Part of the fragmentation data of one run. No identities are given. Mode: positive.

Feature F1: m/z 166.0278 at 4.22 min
m/z (Th)	rel_int
84.9238	51.0
120.0313	35.4
124.0343	100.0
133.8870	10.0
139.0267	17.7
143.9376	32.9
149.0476	19.7
161.9371	16.5
163.0023	11.6
166.0289	47.8

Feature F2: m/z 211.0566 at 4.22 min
m/z (Th)	rel_int
86.0577	16.7
98.0198	9.8
114.0418	3.1
138.0700	4.1
140.0775	4.0
154.0128	5.6
173.0302	3.7
183.0753	3.4
188.0545	3.4
211.0555	100.0

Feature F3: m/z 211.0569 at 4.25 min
m/z (Th)	rel_int
86.0595	10.6
98.0138	4.0
114.0404	6.2
138.0704	6.9
150.9337	3.2
153.0037	6.0
154.0106	9.6
155.0887	10.8
183.0754	9.6
211.0570	100.0

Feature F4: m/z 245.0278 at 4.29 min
m/z (Th)	rel_int
83.0429	13.5
120.0301	21.4
121.0250	13.2
161.9447	14.7
189.9740	11.3
199.0506	13.5
200.9778	13.2
204.9313	12.4
218.9376	10.5
245.0287	100.0

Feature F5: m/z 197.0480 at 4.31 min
m/z (Th)	rel_int
98.0194	8.3
100.0316	3.8
124.0664	4.6
141.0783	3.1
142.9882	2.9
152.0153	3.0
154.0114	12.3
154.8868	3.2
169.0649	4.2
197.0488	100.0

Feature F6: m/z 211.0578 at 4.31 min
m/z (Th)	rel_int
86.0607	15.4
98.0192	10.2
114.0490	2.9
138.0692	4.8
154.0103	3.8
155.0895	3.6
168.0708	3.2
182.0437	3.0
183.0745	5.6
211.0585	100.0

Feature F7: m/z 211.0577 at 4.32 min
m/z (Th)	rel_int
86.0606	10.2
98.0187	11.8
114.0411	2.4
138.0741	2.8
141.0414	2.2
154.0080	4.6
183.0784	4.7
188.9352	2.1
195.0406	2.4
211.0580	100.0

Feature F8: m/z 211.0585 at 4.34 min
m/z (Th)	rel_int
86.0625	17.9
98.0201	9.4
114.0468	6.1
138.0736	3.3
154.0114	22.9
155.0909	3.7
167.8857	5.0
183.0767	9.7
194.9967	3.8
211.0579	100.0

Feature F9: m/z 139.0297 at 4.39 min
m/z (Th)	rel_int
80.0171	8.9
84.9229	8.5
98.9399	8.9
99.0353	7.3
107.0185	9.3
109.0238	9.7
121.0309	25.4
128.9724	10.9
139.0290	100.0

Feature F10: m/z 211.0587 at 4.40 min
m/z (Th)	rel_int
82.0311	3.5
86.0599	15.7
98.0229	5.7
114.0474	11.3
154.0114	6.1
155.9647	3.3
167.0851	6.1
176.0392	3.4
183.0753	3.9
211.0587	100.0

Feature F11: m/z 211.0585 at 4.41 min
m/z (Th)	rel_int
86.0604	15.0
98.0203	12.1
138.0724	22.3
141.0379	4.6
154.0154	15.7
155.0961	4.9
166.0238	5.2
183.0779	5.4
205.8459	4.8
211.0579	100.0

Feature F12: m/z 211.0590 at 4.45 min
m/z (Th)	rel_int
84.9249	3.3
86.0618	22.7
98.0208	8.7
113.0177	3.4
115.0612	4.0
138.0389	2.8
154.0120	9.4
183.0778	9.4
204.8559	2.9
211.0589	100.0

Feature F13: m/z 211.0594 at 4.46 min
m/z (Th)	rel_int
86.0616	12.7
98.0185	5.4
99.0304	3.3
138.0740	9.0
153.8740	3.4
154.0127	3.6
155.0882	3.9
168.0146	4.9
183.0750	10.0
211.0604	100.0

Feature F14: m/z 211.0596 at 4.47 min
m/z (Th)	rel_int
84.9243	3.9
86.0631	12.5
98.0200	4.2
100.0386	2.4
114.0447	4.0
127.0358	3.4
138.0683	3.3
153.0049	3.4
183.0782	8.9
211.0599	100.0

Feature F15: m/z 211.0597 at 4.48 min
m/z (Th)	rel_int
86.0626	22.5
98.0226	11.9
104.0075	3.8
135.9514	5.5
138.0760	4.2
154.0133	14.5
167.0945	4.8
169.8524	7.1
183.0695	4.8
211.0600	100.0

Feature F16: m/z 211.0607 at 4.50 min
m/z (Th)	rel_int
86.0631	12.4
98.0199	5.1
114.0461	2.7
138.0743	4.0
152.9983	2.6
154.0101	3.9
155.0912	6.9
183.0769	6.0
194.0416	2.4
211.0595	100.0

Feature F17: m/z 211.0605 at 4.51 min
m/z (Th)	rel_int
86.0618	17.5
98.0174	3.6
107.0422	3.3
110.0422	3.4
138.0728	12.1
153.9914	5.1
154.0131	4.5
162.0084	3.5
183.0769	7.4
211.0604	100.0

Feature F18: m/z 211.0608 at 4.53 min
m/z (Th)	rel_int
86.0611	15.6
98.0234	5.7
114.0468	4.5
138.0725	8.2
154.0120	4.7
155.0874	4.7
175.9960	3.3
183.0760	10.8
208.0007	4.6
211.0603	100.0

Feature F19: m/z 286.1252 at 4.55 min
m/z (Th)	rel_int
81.0371	7.1
85.0632	7.1
86.0625	65.8
95.0483	3.8
110.0273	6.4
116.0238	3.6
132.0496	100.0
133.0524	4.7
155.0794	10.1
156.0872	6.1

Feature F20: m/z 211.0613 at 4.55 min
m/z (Th)	rel_int
86.0620	17.5
97.0284	2.6
98.0177	5.7
114.0451	3.2
138.0242	3.4
161.9907	3.5
166.9904	4.4
183.0778	10.0
195.0182	3.2
211.0621	100.0

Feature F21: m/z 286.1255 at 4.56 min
m/z (Th)	rel_int
85.0699	9.2
86.0632	100.0
87.0623	9.1
110.0280	13.6
116.0246	12.0
132.0502	69.2
133.0530	5.4
155.0827	10.2
170.0382	4.6
241.1413	5.3

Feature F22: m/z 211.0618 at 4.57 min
m/z (Th)	rel_int
86.0627	17.4
98.0207	6.5
112.0489	3.1
114.0469	5.0
126.0275	3.0
138.0805	3.4
152.0221	3.4
154.0107	7.3
184.0713	3.1
211.0621	100.0

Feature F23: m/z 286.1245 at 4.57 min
m/z (Th)	rel_int
85.0650	6.3
86.0622	50.0
95.0507	6.5
126.9886	5.7
132.0506	100.0
133.0522	6.9
155.0602	6.9
178.0661	9.3
231.0093	8.1
251.0534	12.3

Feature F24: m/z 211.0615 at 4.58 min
m/z (Th)	rel_int
86.0629	25.0
98.0207	24.3
114.0470	10.0
138.0754	12.6
154.0117	9.3
168.0156	4.8
183.0759	6.7
184.0834	5.1
194.0411	6.2
211.0610	100.0

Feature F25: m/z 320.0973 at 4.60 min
m/z (Th)	rel_int
85.0677	2.9
95.0483	2.5
103.0090	2.5
120.0336	60.6
121.0367	5.3
148.9992	3.3
155.0841	10.6
166.0212	100.0
167.0242	3.9
167.0516	1.9

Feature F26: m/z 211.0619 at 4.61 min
m/z (Th)	rel_int
86.0640	10.7
98.0203	11.5
114.0481	4.8
138.0721	7.6
139.0310	4.1
159.0149	3.3
166.0594	5.6
186.9878	4.4
192.0123	3.8
211.0624	100.0

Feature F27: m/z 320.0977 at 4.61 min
m/z (Th)	rel_int
81.0369	8.1
85.0688	4.5
120.0338	54.3
121.0383	8.6
155.0829	11.7
166.0221	100.0
166.0682	3.5
167.0241	10.5
252.0160	8.1
320.1013	3.9

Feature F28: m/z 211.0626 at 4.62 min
m/z (Th)	rel_int
86.0630	9.6
98.0202	5.6
114.0512	3.2
147.9327	2.7
150.0037	2.8
151.9748	2.5
154.0139	4.8
168.0110	3.5
183.0771	10.9
211.0618	100.0

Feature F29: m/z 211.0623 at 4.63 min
m/z (Th)	rel_int
86.0631	13.6
98.0211	7.2
114.0461	3.5
138.0734	4.4
139.0794	2.2
154.0137	6.1
155.0771	2.6
155.0934	6.1
183.0797	2.7
211.0624	100.0

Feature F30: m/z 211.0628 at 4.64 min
m/z (Th)	rel_int
86.0624	13.6
98.0241	4.9
114.0426	2.1
138.0741	4.0
151.0063	2.2
154.0159	3.8
166.0554	2.2
181.0036	3.2
183.0776	2.3
211.0625	100.0

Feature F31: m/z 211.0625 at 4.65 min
m/z (Th)	rel_int
84.9242	2.5
86.0632	16.7
98.0212	16.1
109.0336	3.0
124.0644	2.5
154.0111	3.2
183.0392	3.0
183.0848	4.5
197.0346	2.4
211.0628	100.0

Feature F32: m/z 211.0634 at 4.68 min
m/z (Th)	rel_int
86.0650	16.1
98.0233	8.2
123.0376	5.4
138.0750	9.7
145.0206	6.4
154.0126	19.4
155.0984	6.1
172.8477	5.0
183.0783	30.7
211.0635	100.0

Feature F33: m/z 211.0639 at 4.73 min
m/z (Th)	rel_int
86.0627	18.3
98.0148	5.3
114.0484	9.9
132.9443	4.0
154.0268	4.9
170.1801	4.6
183.0758	11.6
184.0878	5.1
194.0455	5.1
211.0635	100.0

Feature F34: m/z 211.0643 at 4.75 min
m/z (Th)	rel_int
86.0630	21.0
98.0221	14.8
114.0583	5.2
126.0728	5.5
132.9679	4.7
154.0120	4.6
155.0936	8.6
168.0143	4.7
183.0759	13.8
211.0641	100.0

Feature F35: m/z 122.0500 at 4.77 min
m/z (Th)	rel_int
79.0240	2.6
103.0164	1.3
105.0295	100.0
105.0556	1.9
106.0174	1.7
106.0363	3.3
106.9766	1.3
122.0492	33.7

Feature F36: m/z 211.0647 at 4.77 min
m/z (Th)	rel_int
86.0630	7.9
98.0205	16.0
114.0469	7.0
154.0159	5.4
168.0153	2.9
183.0829	6.5
185.0906	2.9
193.0607	3.5
197.0072	3.7
211.0630	100.0

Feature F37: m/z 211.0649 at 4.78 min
m/z (Th)	rel_int
86.0638	15.8
98.0221	12.4
128.0430	4.0
138.0776	10.5
154.0075	3.9
155.0227	6.0
155.0951	7.0
183.0808	9.2
194.0440	3.9
211.0652	100.0

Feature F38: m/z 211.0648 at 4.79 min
m/z (Th)	rel_int
86.0637	24.2
96.9914	4.5
98.0233	5.4
114.0100	3.7
138.0770	6.6
153.0089	5.8
154.0160	4.8
155.0921	4.6
183.0769	5.3
211.0653	100.0

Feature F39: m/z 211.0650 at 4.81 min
m/z (Th)	rel_int
86.0634	24.0
98.0234	3.1
138.0719	2.1
154.0133	3.5
155.0912	2.5
175.0216	2.1
183.0793	8.9
184.9708	2.6
185.0982	2.6
211.0660	100.0

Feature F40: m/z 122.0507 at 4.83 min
m/z (Th)	rel_int
79.0215	2.5
83.0284	1.8
88.9686	1.9
97.9701	1.6
103.0153	1.3
104.9282	1.1
105.0299	100.0
106.0329	3.3
108.0343	1.7
122.0503	21.1

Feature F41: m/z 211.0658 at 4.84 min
m/z (Th)	rel_int
86.0649	13.5
98.0211	11.7
114.0494	3.5
122.0055	4.2
154.0150	5.1
155.0249	3.0
177.0638	3.1
183.0850	5.7
208.9885	3.2
211.0639	100.0

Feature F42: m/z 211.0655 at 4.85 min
m/z (Th)	rel_int
81.9974	4.4
86.0642	29.2
98.0232	6.6
125.0625	4.3
146.9648	5.7
147.0547	3.9
154.0156	21.8
183.0762	12.5
188.9764	4.6
211.0651	100.0

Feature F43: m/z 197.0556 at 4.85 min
m/z (Th)	rel_int
82.0345	3.1
86.0310	3.6
98.0217	11.3
100.0390	4.0
127.0413	2.7
151.9199	3.3
154.0235	4.3
169.0675	9.4
173.0033	2.9
197.0564	100.0

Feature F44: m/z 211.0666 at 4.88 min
m/z (Th)	rel_int
86.0650	29.3
98.0233	5.0
114.0496	9.4
133.9623	2.6
138.0792	11.0
154.0133	4.2
155.0995	8.6
183.0793	3.5
194.0477	3.1
211.0672	100.0

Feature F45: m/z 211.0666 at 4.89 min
m/z (Th)	rel_int
86.0402	4.0
86.0643	19.2
98.0221	8.9
115.9582	2.7
124.0683	2.9
138.0789	7.4
154.0151	3.9
183.0804	4.7
196.0441	4.2
211.0650	100.0

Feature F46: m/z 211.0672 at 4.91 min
m/z (Th)	rel_int
86.0659	17.8
98.0225	8.5
114.0502	9.3
126.0307	3.9
138.0583	3.9
148.0305	3.8
153.0162	4.3
154.0177	11.3
183.0901	8.0
211.0667	100.0

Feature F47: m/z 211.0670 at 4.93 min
m/z (Th)	rel_int
86.0653	14.0
97.0648	3.4
98.0169	5.3
125.0219	3.2
126.0301	3.2
133.9547	3.2
154.0141	14.2
155.0975	6.4
183.0833	11.1
211.0665	100.0

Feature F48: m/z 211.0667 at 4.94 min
m/z (Th)	rel_int
86.0635	10.5
98.0237	14.2
110.0202	3.4
114.0568	3.7
130.8397	3.2
151.9207	3.2
154.0171	15.9
155.0972	4.5
183.0846	11.1
211.0686	100.0

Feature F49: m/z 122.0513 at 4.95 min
m/z (Th)	rel_int
79.0258	11.0
82.0271	1.3
103.0170	1.7
105.0007	2.5
105.0308	100.0
106.0357	6.0
106.8518	1.1
107.9850	2.9
122.0500	19.5

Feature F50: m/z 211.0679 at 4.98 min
m/z (Th)	rel_int
86.0639	14.8
98.0248	10.7
127.9766	3.9
138.0700	4.0
153.0975	4.3
154.0157	12.0
174.9771	3.5
183.0816	7.7
187.0014	3.9
211.0663	100.0

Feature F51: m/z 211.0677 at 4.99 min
m/z (Th)	rel_int
86.0661	16.0
114.0516	5.7
125.0222	3.8
138.0758	6.6
140.0877	4.6
154.0130	7.0
168.0946	4.1
183.0750	4.6
184.0869	7.0
211.0665	100.0

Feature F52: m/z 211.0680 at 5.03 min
m/z (Th)	rel_int
86.0678	12.9
98.0262	3.3
114.0337	2.4
138.0796	2.9
141.0515	2.6
143.9208	2.8
154.0171	4.4
183.0770	4.7
187.0057	5.6
211.0686	100.0

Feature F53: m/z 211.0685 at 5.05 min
m/z (Th)	rel_int
83.0601	4.4
86.0651	8.9
98.0238	7.2
114.0486	7.3
138.0784	5.7
154.0196	5.1
165.0764	5.0
168.0458	4.8
183.0812	13.7
211.0687	100.0

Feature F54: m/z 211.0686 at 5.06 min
m/z (Th)	rel_int
86.0654	17.7
98.0258	4.6
114.0550	3.4
143.9463	2.8
168.0858	1.9
183.0818	7.5
184.0885	2.3
187.9017	2.1
207.0193	2.5
211.0687	100.0

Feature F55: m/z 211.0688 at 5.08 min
m/z (Th)	rel_int
86.0650	12.6
98.0231	6.1
114.0494	8.9
140.0940	2.2
154.0186	7.3
155.0205	3.1
164.0862	2.2
183.0818	15.4
200.9936	1.8
211.0690	100.0

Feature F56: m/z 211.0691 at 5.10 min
m/z (Th)	rel_int
80.9201	5.6
86.0652	18.3
87.0687	4.2
98.0249	10.6
155.0975	4.4
167.0703	4.1
168.0139	4.3
183.0896	8.9
194.0438	4.2
211.0685	100.0

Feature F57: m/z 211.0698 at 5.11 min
m/z (Th)	rel_int
86.0669	4.6
87.0679	2.9
98.0244	7.4
114.0498	11.8
138.0795	4.8
150.0376	3.8
150.0731	3.0
154.0224	4.3
183.0821	4.6
211.0699	100.0

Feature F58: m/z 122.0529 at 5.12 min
m/z (Th)	rel_int
79.0259	6.3
81.0415	1.3
92.8700	1.2
104.9335	1.1
105.0019	1.6
105.0314	100.0
106.0354	5.3
107.9909	1.7
108.0288	1.1
122.0544	16.1

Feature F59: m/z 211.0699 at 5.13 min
m/z (Th)	rel_int
86.0665	25.7
93.0250	3.6
98.0258	19.8
114.0427	6.2
124.9679	6.1
138.0634	3.9
154.0199	7.0
155.0993	5.3
183.0855	4.0
211.0710	100.0

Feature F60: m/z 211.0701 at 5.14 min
m/z (Th)	rel_int
84.9304	4.7
86.0514	6.8
86.0651	8.6
98.0276	11.3
138.0810	13.0
154.0223	12.9
166.0668	4.0
183.0798	9.3
198.0364	4.9
211.0699	100.0

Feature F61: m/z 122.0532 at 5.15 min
m/z (Th)	rel_int
79.0227	3.5
87.9909	1.6
93.0354	1.6
104.0257	1.4
105.0320	100.0
106.0363	9.5
122.0532	23.7

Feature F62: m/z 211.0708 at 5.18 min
m/z (Th)	rel_int
85.8635	3.6
86.0648	4.3
98.0245	10.4
114.0509	5.8
138.0805	7.0
150.0172	3.5
155.1004	3.8
176.0105	3.5
183.0809	4.4
211.0706	100.0

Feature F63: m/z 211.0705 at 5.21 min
m/z (Th)	rel_int
86.0626	13.7
98.0263	15.1
114.0525	13.6
129.9446	5.1
130.8908	4.6
138.0784	15.1
154.9300	6.3
155.0842	4.6
184.9269	5.0
211.0698	100.0

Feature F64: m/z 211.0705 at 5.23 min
m/z (Th)	rel_int
86.0692	15.0
114.0528	5.7
127.0423	4.8
138.0824	7.2
154.0226	11.5
164.9990	4.3
165.0428	4.9
183.0834	9.4
196.9745	4.9
211.0702	100.0

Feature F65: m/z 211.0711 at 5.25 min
m/z (Th)	rel_int
86.0658	20.9
87.0620	5.2
98.0226	7.4
114.0554	7.4
138.0800	9.9
154.0081	5.9
168.0203	4.3
168.0399	4.6
183.0876	5.2
211.0715	100.0

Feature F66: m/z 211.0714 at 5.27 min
m/z (Th)	rel_int
86.0658	24.5
114.0523	21.3
123.0532	7.9
138.0786	20.1
148.0629	6.2
150.0164	5.5
154.0203	28.3
155.0987	5.8
182.0232	7.9
211.0711	100.0

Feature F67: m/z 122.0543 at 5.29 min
m/z (Th)	rel_int
79.0274	5.5
83.0307	2.6
95.9254	1.6
103.0198	2.1
105.0331	100.0
105.1038	1.7
106.0381	4.3
112.9280	3.4
122.0569	14.7

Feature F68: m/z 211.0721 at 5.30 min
m/z (Th)	rel_int
86.0652	27.5
98.0258	8.7
114.0531	7.1
127.0395	7.3
138.0791	6.9
154.0200	13.3
155.0324	6.4
155.1054	10.5
185.1028	6.4
211.0724	100.0

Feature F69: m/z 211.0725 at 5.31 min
m/z (Th)	rel_int
86.0664	47.4
94.0333	5.0
98.0274	11.6
114.0532	4.7
138.0800	17.3
148.0324	5.3
154.0160	7.3
169.0392	6.5
183.0853	11.5
211.0737	100.0

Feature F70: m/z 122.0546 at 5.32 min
m/z (Th)	rel_int
77.0142	2.3
79.0276	6.6
80.0230	2.6
95.0161	2.4
103.0202	3.0
105.0335	100.0
105.0639	2.1
106.0360	3.8
110.9940	2.8
122.0541	38.7

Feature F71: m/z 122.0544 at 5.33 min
m/z (Th)	rel_int
79.0248	2.4
103.0210	4.2
104.0184	2.1
105.0333	100.0
106.0361	13.3
106.8597	1.1
118.9706	2.9
122.0533	25.0

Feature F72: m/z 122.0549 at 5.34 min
m/z (Th)	rel_int
103.0183	2.7
104.9974	1.7
105.0337	100.0
106.0342	4.2
122.0548	23.5

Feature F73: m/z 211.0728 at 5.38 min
m/z (Th)	rel_int
86.0648	3.5
98.0036	4.5
105.0378	4.8
114.0390	4.7
127.0441	5.6
154.0218	3.4
155.0082	4.5
157.0518	3.8
183.0923	20.6
211.0733	100.0

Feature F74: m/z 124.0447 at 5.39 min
m/z (Th)	rel_int
80.0202	4.6
81.9115	2.7
83.0384	8.2
106.0367	14.0
115.9240	3.5
116.9292	3.1
124.0452	100.0

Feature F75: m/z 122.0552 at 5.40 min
m/z (Th)	rel_int
79.0269	3.7
103.0194	2.1
105.0342	100.0
106.0282	2.4
122.0544	22.3

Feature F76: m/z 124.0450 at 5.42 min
m/z (Th)	rel_int
83.0305	2.7
84.9269	3.2
106.0368	13.0
108.0169	2.3
124.0447	100.0

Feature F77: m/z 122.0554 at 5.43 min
m/z (Th)	rel_int
91.9343	2.5
98.9047	2.6
103.0228	3.0
105.0344	100.0
105.0716	1.1
106.0411	5.5
113.9285	2.6
122.0554	18.1

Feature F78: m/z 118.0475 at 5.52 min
m/z (Th)	rel_int
94.9119	11.0
112.9057	3.5
118.0469	100.0

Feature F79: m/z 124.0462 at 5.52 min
m/z (Th)	rel_int
83.0338	7.3
106.0376	26.7
107.8885	1.4
115.9266	2.1
124.0466	100.0

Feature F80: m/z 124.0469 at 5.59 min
m/z (Th)	rel_int
83.0327	1.6
97.0520	1.9
106.0405	12.4
108.0127	3.8
112.0081	2.3
114.8725	1.9
116.9353	2.5
119.9217	1.6
122.0498	1.4
124.0468	100.0

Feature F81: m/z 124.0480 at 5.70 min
m/z (Th)	rel_int
84.9335	1.2
95.0176	1.9
96.9939	2.1
106.0404	19.2
107.0371	1.2
108.9483	1.1
116.9378	1.6
120.9303	1.6
124.0485	100.0

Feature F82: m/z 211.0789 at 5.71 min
m/z (Th)	rel_int
82.9168	2.9
83.0700	3.3
86.0698	26.8
98.0280	7.5
154.0270	6.8
155.1093	3.6
167.0096	2.9
168.0253	5.5
185.0901	3.5
211.0784	100.0

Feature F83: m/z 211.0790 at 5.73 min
m/z (Th)	rel_int
86.0699	20.3
98.0299	2.7
100.0341	3.7
119.0229	4.6
164.9129	2.7
165.0233	3.0
168.0258	2.2
183.0945	7.2
209.0677	2.7
211.0792	100.0

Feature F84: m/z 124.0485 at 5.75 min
m/z (Th)	rel_int
80.0233	1.6
83.0342	3.0
95.0089	2.5
104.0155	2.8
106.0417	10.6
107.0266	1.0
115.9279	1.6
116.8895	1.4
116.9349	1.3
124.0484	100.0

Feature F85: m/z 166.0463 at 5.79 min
m/z (Th)	rel_int
82.0000	9.6
84.0193	12.3
84.9179	11.2
84.9339	16.5
102.9343	16.5
124.0454	53.9
125.0356	28.5
138.0509	10.0
146.9259	11.2
166.0453	100.0

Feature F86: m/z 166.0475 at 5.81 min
m/z (Th)	rel_int
82.0013	11.7
102.9379	10.3
120.0487	10.0
124.0494	100.0
125.0408	16.0
125.9463	8.3
135.0349	9.3
148.9030	11.7
150.0524	8.3
166.0470	93.7

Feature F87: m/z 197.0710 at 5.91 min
m/z (Th)	rel_int
98.0302	10.1
125.9302	6.9
154.0297	17.9
154.8954	6.4
166.0381	5.7
169.0807	12.8
182.0294	8.5
182.9961	6.2
185.0092	5.7
197.0713	100.0

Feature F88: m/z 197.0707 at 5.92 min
m/z (Th)	rel_int
98.0322	7.7
100.0443	4.0
102.9015	4.0
123.0427	5.1
124.0717	13.0
139.1091	4.0
154.0383	12.5
169.0810	7.0
180.8530	4.8
197.0721	100.0

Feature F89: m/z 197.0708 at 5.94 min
m/z (Th)	rel_int
98.0291	17.5
99.0342	8.8
125.0345	11.1
137.0343	10.1
141.9465	11.1
169.0851	30.0
170.0912	10.1
171.9255	12.0
174.9240	9.7
197.0706	100.0

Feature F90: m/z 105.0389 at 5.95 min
m/z (Th)	rel_int
79.0289	11.0
80.0336	5.8
103.0226	12.1
105.0397	100.0

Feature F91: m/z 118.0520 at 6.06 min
m/z (Th)	rel_int
76.9137	11.7
92.9206	5.6
94.9164	11.2
118.0532	100.0

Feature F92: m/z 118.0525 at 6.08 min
m/z (Th)	rel_int
76.9114	2.4
94.9161	12.4
100.0183	6.6
103.9884	6.0
104.9102	3.6
105.9855	5.1
118.0527	100.0

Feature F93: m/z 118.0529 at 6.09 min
m/z (Th)	rel_int
76.9110	6.3
94.9202	3.5
105.9792	3.9
118.0533	100.0

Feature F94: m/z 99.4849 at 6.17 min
m/z (Th)	rel_int
78.9778	8.9
87.9807	65.5
88.9750	11.5
92.9231	33.6
96.9841	100.0

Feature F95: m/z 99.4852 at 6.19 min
m/z (Th)	rel_int
87.9812	100.0
88.9786	11.5
89.9279	13.0
92.9192	22.1
96.9854	77.1
97.9822	42.7

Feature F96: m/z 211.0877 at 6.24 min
m/z (Th)	rel_int
86.0739	10.9
87.0767	3.4
98.0319	10.2
148.9488	3.6
166.0954	3.1
169.9027	3.2
171.0695	2.8
178.0501	3.5
183.0961	4.4
211.0870	100.0

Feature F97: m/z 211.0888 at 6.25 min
m/z (Th)	rel_int
86.0741	22.2
98.0324	13.3
145.9929	4.5
153.0300	4.7
168.0415	7.5
169.0310	3.9
176.0599	2.5
183.1029	11.7
211.0884	100.0

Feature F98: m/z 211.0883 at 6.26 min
m/z (Th)	rel_int
85.0177	3.5
86.0743	13.3
98.0328	6.5
107.0482	3.5
113.9979	4.2
137.0326	3.8
138.0954	4.1
154.0273	4.0
156.1150	3.3
211.0872	100.0

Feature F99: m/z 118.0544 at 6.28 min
m/z (Th)	rel_int
75.9165	1.8
76.9138	11.9
94.9164	6.3
95.9165	2.6
98.9338	2.8
104.9129	2.1
105.9890	4.9
112.9279	3.5
118.0541	100.0

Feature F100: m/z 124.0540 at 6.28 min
m/z (Th)	rel_int
83.0363	3.3
104.0265	1.5
105.0381	2.7
106.0479	5.5
116.9379	4.2
124.0538	100.0

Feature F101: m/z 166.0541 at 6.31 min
m/z (Th)	rel_int
84.9391	15.4
97.0421	9.6
115.9361	8.4
124.0257	9.6
124.0533	82.3
125.0604	10.0
137.0375	8.7
142.9421	9.0
148.0441	8.4
166.0563	100.0

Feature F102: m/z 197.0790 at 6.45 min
m/z (Th)	rel_int
74.9090	6.7
84.9231	7.0
118.9113	6.2
124.0667	8.3
124.0854	11.0
154.0398	7.3
156.1247	7.0
174.9286	13.2
188.0467	7.0
197.0795	100.0

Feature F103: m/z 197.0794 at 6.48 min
m/z (Th)	rel_int
99.0403	11.9
112.0095	11.6
124.0844	11.9
141.0634	9.0
144.0023	10.4
156.1313	9.7
169.0904	12.3
178.0657	10.4
190.9074	9.7
197.0764	100.0

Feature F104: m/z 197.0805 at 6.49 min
m/z (Th)	rel_int
86.0775	6.0
98.0236	5.8
100.0525	4.9
122.0542	5.3
125.9324	4.9
154.0388	9.1
169.0908	13.9
185.9977	5.5
192.9081	4.5
197.0803	100.0

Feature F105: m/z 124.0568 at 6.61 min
m/z (Th)	rel_int
83.0418	3.7
84.9405	2.0
107.0488	1.6
124.0574	100.0

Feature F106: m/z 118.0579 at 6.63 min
m/z (Th)	rel_int
75.9364	2.2
76.9139	12.5
78.9143	3.1
94.9216	10.6
100.9308	2.2
104.9154	3.0
105.9896	4.1
112.9239	5.6
118.0569	100.0

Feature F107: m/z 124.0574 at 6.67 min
m/z (Th)	rel_int
82.0419	1.5
83.0406	2.8
84.0365	1.6
95.0404	1.5
106.0481	7.6
116.9432	2.4
124.0569	100.0

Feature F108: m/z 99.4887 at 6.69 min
m/z (Th)	rel_int
87.9803	28.8
88.9823	8.6
89.9258	6.2
96.9869	100.0
97.9827	26.7

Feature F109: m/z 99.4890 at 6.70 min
m/z (Th)	rel_int
83.9701	5.8
87.9817	20.2
96.9857	100.0

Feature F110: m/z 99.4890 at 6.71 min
m/z (Th)	rel_int
83.9760	9.6
87.9848	32.8
88.0255	3.4
88.9798	7.4
96.9850	100.0
97.9756	3.7

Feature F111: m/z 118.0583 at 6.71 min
m/z (Th)	rel_int
74.9207	4.8
76.9136	24.6
94.9211	18.7
94.9488	4.8
104.9275	4.3
118.0585	100.0

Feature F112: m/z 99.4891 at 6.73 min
m/z (Th)	rel_int
87.9832	41.8
88.0025	10.8
92.9791	11.4
96.9869	100.0
97.9826	10.1

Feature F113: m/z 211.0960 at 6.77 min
m/z (Th)	rel_int
86.0766	15.4
98.0369	4.6
127.0536	2.9
166.0869	2.8
168.0349	4.7
175.0222	4.1
183.1023	8.5
192.9887	3.9
195.0553	2.9
211.0969	100.0

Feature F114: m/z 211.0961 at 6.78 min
m/z (Th)	rel_int
86.0789	8.0
87.0794	5.2
114.0628	10.0
138.0881	5.2
152.1692	4.9
154.0382	14.9
155.1090	5.3
183.1094	9.1
194.0698	4.4
211.0937	100.0

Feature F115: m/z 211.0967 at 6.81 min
m/z (Th)	rel_int
86.0787	18.3
98.0387	11.5
114.0639	7.1
154.0396	5.5
155.1210	5.9
168.0409	9.5
168.0592	5.9
183.1054	7.5
192.0663	5.1
211.0956	100.0

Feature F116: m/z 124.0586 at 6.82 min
m/z (Th)	rel_int
83.0418	5.2
84.0255	1.4
101.9205	1.2
106.0538	1.6
115.9162	1.2
115.9487	3.0
116.9438	1.1
124.0587	100.0

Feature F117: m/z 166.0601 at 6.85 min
m/z (Th)	rel_int
83.0421	7.0
120.0534	9.4
124.0567	100.0
125.0446	17.2
126.0351	6.7
126.0772	7.0
130.9928	9.4
139.0913	6.2
150.9998	9.9
166.0607	87.4

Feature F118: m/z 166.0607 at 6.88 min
m/z (Th)	rel_int
81.0259	10.3
102.9213	6.7
120.0534	22.2
124.0577	100.0
125.0403	27.3
125.0610	37.4
136.0439	11.2
147.0571	8.8
148.0575	18.5
166.0603	86.3

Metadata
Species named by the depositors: Escherichia coli
Acquired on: maXis 4G
Study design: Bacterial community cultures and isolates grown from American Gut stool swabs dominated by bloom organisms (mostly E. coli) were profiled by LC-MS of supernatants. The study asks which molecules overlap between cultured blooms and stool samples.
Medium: tryptic soy broth
Extract: solid-phase extraction, methanol eluate
Material: culture supernatant
Project: AMG Bloom Attack
Keywords: bacteria, cultures, bloom
